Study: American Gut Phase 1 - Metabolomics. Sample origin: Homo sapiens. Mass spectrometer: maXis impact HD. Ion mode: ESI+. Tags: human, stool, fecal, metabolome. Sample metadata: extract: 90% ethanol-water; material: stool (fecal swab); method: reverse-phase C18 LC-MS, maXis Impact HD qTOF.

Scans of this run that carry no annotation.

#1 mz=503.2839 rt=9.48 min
mz,intensity
503.2837,100
501.3194,9
500.7864,6
459.7964,3
458.2760,6
458.2400,3
457.2756,11
446.2654,4
444.2504,3
403.1308,4
319.1304,4
226.2189,3
201.0697,3
190.8956,3
175.1483,5
168.0268,4
131.0532,4
85.0250,4

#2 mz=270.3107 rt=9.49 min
mz,intensity
270.3138,100
224.2013,3
169.1577,4
108.0428,6
85.1013,4

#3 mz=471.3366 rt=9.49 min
mz,intensity
469.2329,83
469.1689,100
468.3989,78
468.3679,100
466.9226,44
428.8831,61
428.3862,46
407.3516,41
299.2623,44
289.1255,68
285.8167,46
281.0039,51
251.0500,100
221.1354,61
173.0596,39
147.0771,59
99.0806,56

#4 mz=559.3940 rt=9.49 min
mz,intensity
557.3538,55
556.5845,44
545.1673,33
538.5098,34
516.3264,44
515.3107,71
375.2723,35
308.2934,33
299.0931,36
280.2615,45
264.1760,33
217.1617,31
184.8888,38
147.1171,38
134.0863,41
124.0854,65
91.1193,34
87.0422,100

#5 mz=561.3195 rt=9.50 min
mz,intensity
561.3257,88
559.5467,16
559.5138,9
559.3817,100
530.2720,7
515.3180,20
488.8146,7
457.2719,14
378.8824,9
327.3402,15
311.3361,8
310.3094,33
299.2972,10
282.2813,67
281.2952,15
255.8531,8
200.1429,7
146.1114,8

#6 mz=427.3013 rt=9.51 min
mz,intensity
427.3004,100
425.3430,4
425.3009,7
424.4566,4
413.3034,6
216.1233,5
197.1474,6
171.0014,6
165.0936,8
165.0552,5
99.1163,5
90.9774,5

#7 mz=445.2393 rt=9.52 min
mz,intensity
445.2408,100
443.3301,20
443.2990,21
442.4298,5
429.1037,3
425.3324,3
401.1978,4
399.2297,10
398.9801,3
341.1851,3
309.2298,3
275.8822,3
195.1251,5
190.0556,4
148.0261,5
147.1149,3
117.9986,3
107.9652,6

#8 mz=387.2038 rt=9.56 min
mz,intensity
387.1981,100
385.2573,25
342.2052,4
339.3341,10
286.2715,4
283.1494,9
253.1236,4
95.0844,5

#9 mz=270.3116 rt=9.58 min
mz,intensity
270.3131,100
267.9984,5
233.2242,6
207.1812,5
186.0981,4
128.0538,4
113.1296,5
95.0817,4
85.0927,4

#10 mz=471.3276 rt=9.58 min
mz,intensity
471.3303,100
469.4119,11
469.2751,7
468.3869,7
425.3067,6
425.2092,8
423.3519,11
409.2897,7
351.0388,6
283.1782,9
258.2668,7
229.2120,10
215.1440,9
162.9084,6
161.0418,8
121.0111,10

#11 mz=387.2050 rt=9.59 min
mz,intensity
385.3457,8
385.2904,25
385.2556,100
363.8141,8
343.8017,14
341.1925,16
340.3364,8
339.3503,8
313.1962,9
307.9938,13
281.0929,12
254.3010,17
251.8842,10
115.9606,8

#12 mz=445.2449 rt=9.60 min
mz,intensity
443.4187,13
443.3301,100
443.2582,11
409.2979,11
400.2346,27
399.2346,24
354.2359,13
330.1941,15
247.8400,10
232.2063,11
225.1626,12
222.2572,12
183.1786,12
181.0544,13
176.0825,10
164.9066,9
163.0005,12
144.9339,9

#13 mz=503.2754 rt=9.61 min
mz,intensity
503.2809,100
501.3204,18
500.9868,6
487.2636,4
481.8092,5
461.2328,5
458.2911,6
457.2731,8
443.3340,4
411.2726,5
406.2082,9
398.0152,4
334.1639,3
242.2765,5
211.1401,7
178.1319,4
176.1389,4
90.9744,5

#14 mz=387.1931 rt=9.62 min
mz,intensity
387.1971,100
385.2922,5
385.2534,15
342.2039,3
341.1979,14
341.1559,5
333.1548,3
275.1981,3
227.0886,6
225.2195,5
90.9770,4
81.0706,4
80.9465,3

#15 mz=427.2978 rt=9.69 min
mz,intensity
427.3015,100
409.1880,4
383.2615,4
382.3344,4
371.1798,6
355.3186,7
293.2736,6
282.3270,5
224.1152,5
217.1572,10
192.0368,7
177.0922,11
167.0677,6
165.0928,17
150.0417,8
121.1019,5
112.0312,7

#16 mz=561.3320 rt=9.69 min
mz,intensity
561.3257,72
559.5183,14
559.3821,100
558.4487,10
558.4217,6
547.3521,6
546.5186,7
515.3008,6
503.3457,6
457.2806,9
445.4961,6
327.3341,7
310.3106,24
282.2787,34
213.9811,7
195.1009,7
117.0907,6
98.9872,8

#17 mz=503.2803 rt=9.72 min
mz,intensity
503.2808,100
501.3357,20
501.1348,5
500.9961,6
479.6575,8
458.2871,6
458.2131,5
457.2751,14
441.1986,5
416.1408,5
353.1959,7
352.8003,9
341.2052,5
294.9803,4
244.1151,8
227.2034,7

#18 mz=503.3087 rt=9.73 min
mz,intensity
501.3774,48
501.3269,100
501.2747,36
500.4301,23
500.3746,37
481.8100,24
399.1079,19
353.2354,32
345.3486,23
336.9860,31
335.2146,23
268.2917,20
175.1499,23
168.0762,24
168.0318,59
135.1171,25
133.0977,25
117.0897,19

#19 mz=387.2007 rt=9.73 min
mz,intensity
387.1969,100
385.2524,34
343.1658,3
342.1914,3
341.1911,12
334.2103,5
283.1436,5
282.8159,5
281.0464,4
274.0962,4
262.9626,3
226.9585,5
222.1475,5
218.1258,7
217.0324,4
200.0242,4
161.0142,5
89.0598,6

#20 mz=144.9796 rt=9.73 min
mz,intensity
144.9829,32
139.9744,4
133.9581,4
131.9610,29
122.9653,4
121.9640,100

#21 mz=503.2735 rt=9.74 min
mz,intensity
501.3743,42
501.3076,77
462.9888,44
458.2884,100
457.2752,92
445.2292,69
443.6788,63
381.1104,46
375.2005,46
359.1927,48
333.8252,46
331.1964,48
319.1581,44
283.8253,63
282.2739,44
216.8995,42
176.1349,60
108.0844,63

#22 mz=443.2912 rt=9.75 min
mz,intensity
441.3656,63
441.3255,76
440.3995,53
440.1683,74
425.3051,58
423.4050,60
405.2049,47
403.7206,87
400.9795,55
400.2321,100
359.0248,58
352.0496,68
341.2007,47
325.1512,45
182.8727,53
146.9187,76
107.9634,60
85.0271,68

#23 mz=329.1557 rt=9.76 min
mz,intensity
329.1546,100
327.2123,9
327.1246,7
310.3140,7
284.8188,6
284.1564,8
283.1526,15
261.8965,7
158.9619,5
125.0693,8
121.1025,8
115.0728,10
80.9456,7

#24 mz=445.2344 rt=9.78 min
mz,intensity
443.4036,7
443.3300,100
443.3018,75
443.2593,11
399.2336,54
341.1899,10
266.1880,8
251.0728,8
191.8993,8
174.9916,15
169.1581,12
169.1321,12
121.0991,8

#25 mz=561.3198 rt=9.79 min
mz,intensity
561.3271,100
559.5153,23
559.3799,50
536.3668,6
517.3334,5
516.3273,6
515.3174,11
457.2816,5
421.0242,3
413.8115,5
310.8351,4
310.3056,14
309.2925,3
282.2757,7
184.0693,4
140.0679,3
133.0842,4
87.0430,4

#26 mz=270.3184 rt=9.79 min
mz,intensity
270.3145,100
268.2467,4
139.0916,4
98.1037,5

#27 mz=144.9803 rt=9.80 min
mz,intensity
144.9808,34
131.9612,39
123.9654,4
121.9651,100
85.0966,5

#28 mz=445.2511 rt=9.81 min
mz,intensity
443.3263,100
443.3046,92
438.5065,8
417.2313,8
399.2421,29
357.2005,12
341.2058,18
329.1285,12
309.9689,9
307.2441,10
269.8193,14
261.2458,12
225.1074,16
209.1194,14
198.0176,9
108.9659,17

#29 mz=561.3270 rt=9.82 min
mz,intensity
561.3279,100
559.5146,27
559.3809,81
558.4504,4
557.9044,5
556.6503,4
517.2557,5
515.3218,5
473.2686,4
404.1503,4
333.1643,4
310.3070,9
299.3022,6
228.2039,7
164.9889,4
152.1473,4
129.0587,4
90.9771,7

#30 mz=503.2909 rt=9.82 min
mz,intensity
503.2867,100
501.4875,5
501.3762,12
501.3156,6
457.2821,17
443.1018,4
425.2794,6
415.2195,4
351.1737,5
345.0032,7
268.9915,4
252.8816,4
243.1731,4
134.0866,4
89.0479,5
83.0805,7

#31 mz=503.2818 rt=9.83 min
mz,intensity
503.2791,100
501.3424,11
501.1928,3
500.3407,3
458.2825,3
457.3000,6
457.2658,7
408.3456,3
375.1271,3
337.2356,3
327.2282,4
319.1406,3
287.0043,3
154.0482,4

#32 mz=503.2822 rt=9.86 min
mz,intensity
503.2859,100
501.3324,21
501.2682,5
477.8344,6
475.2997,6
469.1746,5
457.2774,18
416.2258,4
415.2315,5
411.2662,8
399.2264,5
370.3156,4
359.2035,4
337.9794,5
330.2665,4
319.1412,7
247.8890,5
87.0535,5

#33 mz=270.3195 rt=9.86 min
mz,intensity
216.1363,66
212.2441,100
207.1361,79
189.1004,86
83.0835,76

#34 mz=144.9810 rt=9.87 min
mz,intensity
144.9813,21
131.9597,27
121.9650,100
85.0782,3

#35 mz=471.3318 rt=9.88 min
mz,intensity
471.3301,100
469.3361,4
469.2766,4
468.4160,6
433.3640,6
409.1214,3
369.2243,3
355.2559,3
325.1178,5
306.9665,7
229.0888,3
207.1186,5
138.9795,3

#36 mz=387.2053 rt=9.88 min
mz,intensity
385.2978,60
385.2575,100
385.1816,14
371.2151,18
343.2213,21
342.1969,19
341.1843,15
338.3372,11
319.0044,23
317.1047,13
302.0833,18
284.1567,12
252.9622,15
218.9176,13

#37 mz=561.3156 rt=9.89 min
mz,intensity
559.6111,5
559.5178,32
559.3815,100
558.5204,6
558.3290,5
557.9957,7
545.5389,7
527.9700,4
516.3311,8
515.3445,7
515.3090,12
504.8594,7
457.2680,5
415.2366,6
411.2692,5
216.0982,5
205.1181,5
123.0543,6

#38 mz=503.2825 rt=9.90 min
mz,intensity
503.2833,100
501.5310,3
501.4174,7
501.3423,13
500.3646,4
477.3896,4
458.2929,6
457.2864,14
438.1970,3
435.2536,4
399.2447,13
368.1893,4
214.9876,5
200.0634,5

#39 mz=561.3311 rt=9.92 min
mz,intensity
561.3282,100
559.5122,24
559.3801,86
524.4426,6
516.3202,11
515.3218,23
457.2716,10
367.1327,5
330.9789,5
310.3073,9
282.2657,14
269.1148,4
222.9745,4
183.0633,6
177.0542,4
140.0388,4
124.0854,4
117.0884,4

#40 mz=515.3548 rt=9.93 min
mz,intensity
515.3531,100
513.4883,7
513.3156,4
512.4504,5
512.3104,5
495.3671,5
484.9120,4
477.8042,4
476.9933,4
471.2140,3
412.2549,4
362.3068,3
355.2542,6
339.1945,3
319.3195,3
292.1039,4
283.2606,3
98.9838,3

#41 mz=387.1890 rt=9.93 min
mz,intensity
385.2827,43
385.2488,100
385.2148,19
385.1195,17
371.2341,33
351.2633,44
342.1935,21
341.1986,37
337.2221,28
318.9957,38
300.9319,22
283.1510,26
272.0173,27
249.0080,16
119.0848,22
80.9444,27

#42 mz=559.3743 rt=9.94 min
mz,intensity
559.3812,100
557.3898,12
556.5237,10
556.4156,8
541.5311,7
540.3516,6
539.2474,5
515.3154,18
457.2675,10
422.7990,5
419.0114,5
401.2086,7
294.2781,7
186.0591,7
184.8925,5
145.0842,6
128.1717,5
87.0426,21

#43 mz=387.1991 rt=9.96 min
mz,intensity
387.1952,100
385.2620,33
372.3715,8
371.2344,6
371.2073,5
343.9793,6
341.1972,28
318.9956,6
256.1382,6
138.9028,5
80.9479,7

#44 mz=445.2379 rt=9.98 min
mz,intensity
445.2411,100
443.3271,24
443.2993,26
443.2520,5
400.3382,3
400.2426,4
399.2700,4
399.2340,7
319.0593,4
289.8680,6
281.9487,5
239.1497,4
181.0343,4
175.1141,5
175.0322,4
169.0449,3
90.9798,4
83.0798,4

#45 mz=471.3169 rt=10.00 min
mz,intensity
469.4296,56
469.3367,100
469.3089,90
468.4124,31
468.2161,31
435.1272,37
432.9711,39
423.3436,39
399.3231,30
384.9608,30
278.2188,61
236.9971,44
230.1882,36
171.1535,54
135.1118,29
107.0838,36
95.0800,39
81.0680,34

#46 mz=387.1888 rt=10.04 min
mz,intensity
385.2564,100
384.2548,12
342.2136,14
341.1964,25
340.2216,10
337.1716,10
329.1472,12
285.1306,14
218.9358,13
173.0942,14
168.0734,14
120.9662,12
103.0406,12
82.9417,11

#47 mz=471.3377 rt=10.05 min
mz,intensity
468.4142,32
468.3787,36
468.3153,33
431.9996,30
403.2012,42
401.0032,41
390.7375,42
354.1626,29
353.1624,29
339.1560,100
307.1175,30
303.8230,36
251.0401,45
243.1161,33
205.1948,32
194.9925,33
148.9382,32
133.9698,29

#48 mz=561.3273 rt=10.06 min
mz,intensity
561.3253,100
559.5126,15
559.3797,81
558.4207,3
536.8742,4
515.3000,7
415.2247,3
363.1860,3
326.1729,4
310.3030,6
310.2708,4
308.2893,3
282.2767,19
184.0837,5
183.0584,4
158.9644,3
87.0429,3
84.0405,4

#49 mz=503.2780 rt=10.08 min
mz,intensity
503.2838,100
501.6898,4
501.3643,17
500.4091,3
487.3886,4
475.2753,5
458.2626,7
457.2776,17
453.4871,4
437.1959,9
437.0138,3
422.9935,6
331.1269,5
312.2280,3
299.8183,3
291.8269,4
249.1774,5
171.1031,6

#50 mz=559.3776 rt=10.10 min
mz,intensity
559.3837,100
557.5020,11
557.4341,8
557.3737,9
543.3777,7
515.3134,16
500.8020,7
410.3743,10
391.0121,7
343.2057,10
328.3587,11
310.8276,7
243.9361,7
206.1371,8
158.9666,7
124.0842,8
87.0422,16
84.0441,9

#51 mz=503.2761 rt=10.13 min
mz,intensity
503.2812,100
501.5172,5
501.3747,5
501.3381,11
501.2586,5
495.8388,6
475.2848,5
473.2824,4
457.2750,15
435.0691,5
417.2659,3
400.2323,5
337.2500,5
336.9912,4
335.1201,4
332.7272,5
183.0627,4
164.0004,4

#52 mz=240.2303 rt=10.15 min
mz,intensity
240.2296,74
221.0192,36
199.2291,51
191.1092,31
182.0888,27
181.1867,38
85.1011,100

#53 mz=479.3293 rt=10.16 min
mz,intensity
477.8185,52
477.2757,61
476.4174,61
465.2353,65
422.1746,84
311.2930,71
311.1492,61
311.1131,65
285.7847,52
233.7903,100
226.9481,90
143.0829,77
124.9386,52
77.0578,100

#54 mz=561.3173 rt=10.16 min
mz,intensity
559.5053,28
559.4375,7
559.3845,100
558.3723,5
557.4465,5
536.8007,6
516.3251,9
515.3143,11
513.3465,5
503.2781,4
479.3252,6
459.3110,5
282.2718,12
185.1145,4
158.9690,4
154.1185,4
90.9759,4
83.0850,4

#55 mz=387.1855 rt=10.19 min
mz,intensity
385.2842,53
385.2524,100
371.2349,22
354.2466,30
344.9514,19
341.1861,36
339.3315,49
339.2273,26
295.1891,20
283.1447,26
189.1620,24
177.1115,27

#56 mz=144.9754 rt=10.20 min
mz,intensity
133.9552,1
131.9605,21
123.9628,2
122.9669,5
121.9653,100
104.0434,1

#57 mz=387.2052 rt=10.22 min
mz,intensity
387.2001,100
385.2918,17
385.2576,40
385.2195,8
342.1967,5
341.2048,10
341.1208,4
271.0842,4
268.2780,4
265.2531,8
223.7486,6
206.0803,4
187.1110,11
165.0099,3
162.0484,5

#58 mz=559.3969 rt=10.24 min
mz,intensity
557.3835,72
557.3400,22
556.3914,50
536.8523,29
516.3177,38
515.3154,100
513.4896,23
513.3279,22
491.2310,31
357.1860,22
330.8544,34
286.2693,26
253.0260,25
225.0651,32
218.0460,23
174.9040,32
89.0610,27
87.0420,59

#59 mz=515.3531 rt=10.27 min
mz,intensity
515.3536,100
513.5037,5
513.3882,4
513.3467,7
513.2695,4
512.3553,3
489.7845,3
482.4738,7
446.2444,3
425.2912,4
353.2269,4
324.8574,3
264.0565,6
250.0819,4
221.0842,4
200.0987,3
172.8595,5
133.0839,5

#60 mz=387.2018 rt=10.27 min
mz,intensity
387.1991,100
385.2881,13
385.2143,6
384.4349,3
341.1973,11
339.3432,3
331.1966,3
320.9453,2
297.0758,3
261.1564,6
252.0008,4
219.0245,3
133.0843,10
131.0946,3

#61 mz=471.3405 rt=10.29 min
mz,intensity
469.4730,33
469.3164,100
469.1968,27
468.4249,100
468.3076,45
453.3781,47
451.0313,43
305.1565,62
301.1455,35
205.1857,47
189.1656,37
171.1325,35
169.1995,47
152.1502,35

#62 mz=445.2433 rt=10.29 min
mz,intensity
445.2444,100
443.3387,29
443.2956,15
404.3039,3
399.2276,13
397.2159,4
378.9944,3
375.0243,3
341.1896,4
332.9409,3
299.1478,3
295.1952,5
278.0603,3
191.0250,3
187.0334,4
107.9649,6
90.9761,5
82.9399,3

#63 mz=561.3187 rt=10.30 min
mz,intensity
561.3246,100
559.5207,42
559.3779,96
558.3104,6
533.3419,5
523.4035,5
515.3211,12
458.3013,6
377.4034,6
316.8491,5
285.1268,5
282.2841,5
266.1822,5
226.9517,7
222.1854,5
190.9001,5
159.9633,5
90.9752,7

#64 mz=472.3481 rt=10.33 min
mz,intensity
470.3608,77
438.2282,42
436.9657,67
410.2534,42
404.9694,100
355.0030,38
346.9813,67
342.2365,56
334.9577,54
263.2651,52
260.2979,48
251.1599,42
196.8203,37
135.1194,94
133.9765,50
117.0893,56
107.9671,94
98.9833,67

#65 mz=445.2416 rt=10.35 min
mz,intensity
445.2419,100
443.3338,23
443.2988,23
442.3459,4
405.0199,4
403.1600,4
399.8108,4
399.2386,16
342.1916,4
341.1865,8
293.0231,4
291.0168,4
281.1043,4
231.0220,5
158.9569,4
130.9727,6
124.1168,6
90.9760,5

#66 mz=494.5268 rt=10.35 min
mz,intensity
494.5278,100
492.3000,10
473.2761,9
453.7779,8
453.3461,19
437.2552,9
435.2994,7
361.1738,10
359.6776,11
359.1880,7
267.1559,6
242.2436,6
240.2652,7
206.8806,6
200.9883,7
158.9706,15
132.9845,6
90.9771,15

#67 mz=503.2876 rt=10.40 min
mz,intensity
503.2849,100
501.3743,4
501.1922,4
500.5023,4
500.1411,4
459.0149,5
457.2635,12
454.9144,3
438.2057,4
437.2057,7
399.2280,3
386.2214,4
336.9812,4
269.0168,4
206.1544,4
191.0894,5
179.1033,4
178.0009,4

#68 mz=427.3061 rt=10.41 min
mz,intensity
427.3030,100
425.2801,9
425.2220,5
422.2447,5
390.2717,5
381.2639,10
191.0609,6
190.9035,5
121.0663,4

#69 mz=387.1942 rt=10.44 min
mz,intensity
385.2477,100
368.3884,11
343.9679,10
342.2021,10
341.1962,37
340.3558,10
339.3557,8
319.1772,19
283.2612,11
270.1746,10
269.0016,16
216.9214,11
195.0641,10
158.9649,11
126.0546,16
90.9761,11
87.0427,11

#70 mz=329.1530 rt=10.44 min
mz,intensity
329.1577,100
327.2030,9
263.8762,7
242.0988,6
228.8903,7
206.1362,8
158.9624,8
137.0608,11
90.9751,9
78.0032,6

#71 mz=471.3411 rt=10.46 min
mz,intensity
469.4041,43
469.2980,63
468.4211,100
454.2244,50
426.8036,52
421.2035,54
400.3838,39
353.2685,43
346.1261,44
328.9862,52
325.9944,46
293.0813,37
246.9123,59
234.1331,94
201.1399,48
201.0842,57
81.0690,43
80.9448,50

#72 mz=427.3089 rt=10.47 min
mz,intensity
427.3034,100
425.0820,5
424.9675,3
386.2712,3
380.3031,3
363.1844,4
357.1423,3
331.2628,4
307.3034,4
284.9943,4
257.2596,6
253.8740,5
204.0725,4
171.1397,5
137.0160,5
90.9757,4

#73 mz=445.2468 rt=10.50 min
mz,intensity
445.2403,100
443.3954,3
443.3333,12
443.3064,21
429.3700,4
416.2541,5
399.2383,5
399.2045,4
381.2130,4
369.2124,3
353.1352,3
341.2000,4
236.9879,3
205.0093,5
190.8984,3
185.9996,5
149.0250,4
110.0557,4

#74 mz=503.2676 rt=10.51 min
mz,intensity
501.3368,100
492.5582,49
462.1722,26
461.0940,28
458.2850,33
457.2694,75
447.3475,26
446.1834,38
438.1926,29
437.1833,36
416.2361,28
400.2329,28
399.2369,57
387.2377,32
302.0415,29
241.9398,23
85.0643,35

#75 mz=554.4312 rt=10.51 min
mz,intensity
552.5262,88
552.3558,100
552.2834,72
551.3608,100
505.9758,51
407.9348,58
332.3157,65
327.2012,72
326.8806,63
279.1569,58
266.9961,79
226.9583,74
216.9208,56
203.1273,100
199.1128,54
147.0016,81
133.1721,74
87.0407,65

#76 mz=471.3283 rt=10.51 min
mz,intensity
471.3302,100
469.4225,4
469.3380,4
469.1251,4
468.4561,4
468.4175,11
468.2597,7
427.2679,5
423.3336,4
406.1271,5
386.9869,9
260.1470,5
219.0150,5
107.9658,3
